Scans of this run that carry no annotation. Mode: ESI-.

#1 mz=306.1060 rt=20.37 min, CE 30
61.9871 1000; 223.2548 69

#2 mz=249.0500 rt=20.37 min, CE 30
112.9845 809; 154.9730 1000

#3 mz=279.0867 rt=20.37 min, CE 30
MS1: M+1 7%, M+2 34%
56.9545 78; 61.9871 138; 78.9947 76; 83.0187 93; 95.1120 101;
112.9845 116; 115.0502 117; 117.1533 73; 118.9916 163; 128.0092 514;
152.1165 78; 187.1196 129; 215.1148 975; 243.1102 1000

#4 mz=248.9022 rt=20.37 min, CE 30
112.9845 788; 154.9729 1000; 220.8320 282

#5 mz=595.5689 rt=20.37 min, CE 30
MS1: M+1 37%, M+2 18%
65.9885 156; 66.0576 127; 72.9919 300; 73.9964 127; 75.0076 308;
91.0209 321; 133.9167 142; 182.0709 127; 222.7701 159; 239.2328 137;
595.5701 1000

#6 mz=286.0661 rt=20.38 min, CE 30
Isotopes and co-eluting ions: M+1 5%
68.9945 212; 106.9850 61; 112.9846 1000

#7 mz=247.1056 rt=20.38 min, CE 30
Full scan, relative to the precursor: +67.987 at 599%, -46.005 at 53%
57.0333 99; 59.0490 212; 75.0700 55; 87.0553 139; 101.8553 50;
103.0392 62; 112.9846 76; 113.0345 1000; 129.9047 54; 201.0989 426;
223.9610 688

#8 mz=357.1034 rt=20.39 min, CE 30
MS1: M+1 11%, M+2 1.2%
68.9945 230; 112.9846 1000

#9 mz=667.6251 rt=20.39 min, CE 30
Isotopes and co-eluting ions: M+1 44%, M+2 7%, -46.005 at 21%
77.9910 60; 91.0209 69; 93.0166 1000; 106.1072 56; 112.9843 95;
122.8864 55; 224.8134 162; 446.2313 65; 464.1459 68; 487.2868 62;
560.6690 63; 624.6262 64; 647.6183 69; 667.6227 522

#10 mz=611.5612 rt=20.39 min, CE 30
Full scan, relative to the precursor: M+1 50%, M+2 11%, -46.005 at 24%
91.0209 55; 93.0166 1000; 220.7612 59; 224.8599 64; 224.8712 47;
591.5532 96; 611.5611 812

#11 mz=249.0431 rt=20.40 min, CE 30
112.9845 766; 154.9729 1000

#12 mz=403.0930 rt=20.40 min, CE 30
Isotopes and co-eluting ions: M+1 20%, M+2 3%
100.9325 606; 112.9846 93; 115.9196 1000; 158.9746 659

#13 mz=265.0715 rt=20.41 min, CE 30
54.0566 132; 61.9871 177; 95.9644 152; 106.8871 123; 112.9844 1000;
129.0124 146; 132.8784 197; 170.9469 295; 184.9183 125; 207.0066 133;
216.1071 123; 224.0003 383; 229.0942 230

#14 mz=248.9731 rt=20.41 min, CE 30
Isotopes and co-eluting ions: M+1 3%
112.9845 14; 154.9730 16; 248.9734 1000

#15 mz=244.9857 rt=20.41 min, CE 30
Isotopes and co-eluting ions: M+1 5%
118.9231 100; 180.9888 1000

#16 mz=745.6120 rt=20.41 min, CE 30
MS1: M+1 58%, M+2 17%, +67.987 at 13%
75.8809 357; 88.8836 318; 91.0209 421; 104.9128 305; 147.0642 328;
152.9355 362; 211.0062 315; 221.2742 1000; 238.8257 312; 344.9562 344;
423.4332 359; 510.5825 345; 629.3969 382; 630.9256 407; 656.1597 373

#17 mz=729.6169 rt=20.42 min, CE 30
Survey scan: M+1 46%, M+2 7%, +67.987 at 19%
82.0451 435; 121.9949 510; 144.9915 474; 197.9514 551; 223.8023 1000;
223.8151 872; 242.1252 559; 432.9540 502; 618.0796 579; 670.0763 518;
684.3412 491

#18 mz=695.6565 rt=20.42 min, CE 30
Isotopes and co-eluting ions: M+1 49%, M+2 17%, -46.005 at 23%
56.0378 107; 58.9923 104; 64.0247 107; 65.9025 92; 66.8809 124;
78.9422 113; 93.0166 1000; 161.0287 93; 256.2165 119; 269.7099 105;
420.2343 112; 559.5327 112; 632.4614 104; 695.6557 535

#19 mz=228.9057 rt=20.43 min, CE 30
68.9946 244; 112.9845 1000; 196.9154 46

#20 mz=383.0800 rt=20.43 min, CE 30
68.9945 126; 112.9844 1000; 223.0881 121

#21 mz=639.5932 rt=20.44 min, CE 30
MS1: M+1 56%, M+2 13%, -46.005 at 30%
70.9722 48; 73.9095 47; 91.0208 56; 93.0166 1000; 98.8750 48;
322.7337 61; 639.5923 691

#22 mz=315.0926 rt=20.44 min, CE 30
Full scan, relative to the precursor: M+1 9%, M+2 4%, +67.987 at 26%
68.9945 214; 112.9844 1000

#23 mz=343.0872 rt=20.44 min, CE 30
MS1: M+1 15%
68.9945 276; 112.9845 1000; 221.0029 73

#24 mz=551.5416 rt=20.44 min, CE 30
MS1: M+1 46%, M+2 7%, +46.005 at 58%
59.0125 437; 91.0209 80; 157.8175 83; 220.9513 608; 368.9101 83;
439.9633 73; 521.5311 74; 551.5412 1000

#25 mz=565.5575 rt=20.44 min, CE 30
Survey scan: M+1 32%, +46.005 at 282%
59.0125 1000; 91.0208 122; 136.0626 104; 147.0373 96; 196.9657 97;
201.9896 92; 205.7655 107; 220.9344 729; 220.9492 172; 565.5569 859

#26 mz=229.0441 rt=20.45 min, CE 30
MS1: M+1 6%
68.9945 261; 112.9845 1000; 196.9155 52

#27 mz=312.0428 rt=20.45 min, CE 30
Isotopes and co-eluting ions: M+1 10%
68.9945 136; 112.9845 1000

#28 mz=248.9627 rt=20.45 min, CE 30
112.9845 916; 154.9730 1000

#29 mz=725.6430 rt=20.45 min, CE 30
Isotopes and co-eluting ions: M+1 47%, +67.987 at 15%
165.0530 788; 179.9700 834; 232.0597 871; 313.1428 905; 343.7909 884;
392.7221 793; 431.8649 919; 492.8706 1000; 498.5943 926

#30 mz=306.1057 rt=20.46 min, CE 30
61.9871 1000; 223.2465 47

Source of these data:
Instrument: Thermo Q Exactive HF-X Orbitrap
Preparation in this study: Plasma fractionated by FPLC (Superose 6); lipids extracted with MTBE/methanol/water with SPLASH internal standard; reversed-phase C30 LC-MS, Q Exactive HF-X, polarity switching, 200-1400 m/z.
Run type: pooled QC
Method: reversed phase C30, polarity switching
Run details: sec fraction: QC Pool; sample source: Plasma VLDL Fraction; material: Blood (plasma)
Study: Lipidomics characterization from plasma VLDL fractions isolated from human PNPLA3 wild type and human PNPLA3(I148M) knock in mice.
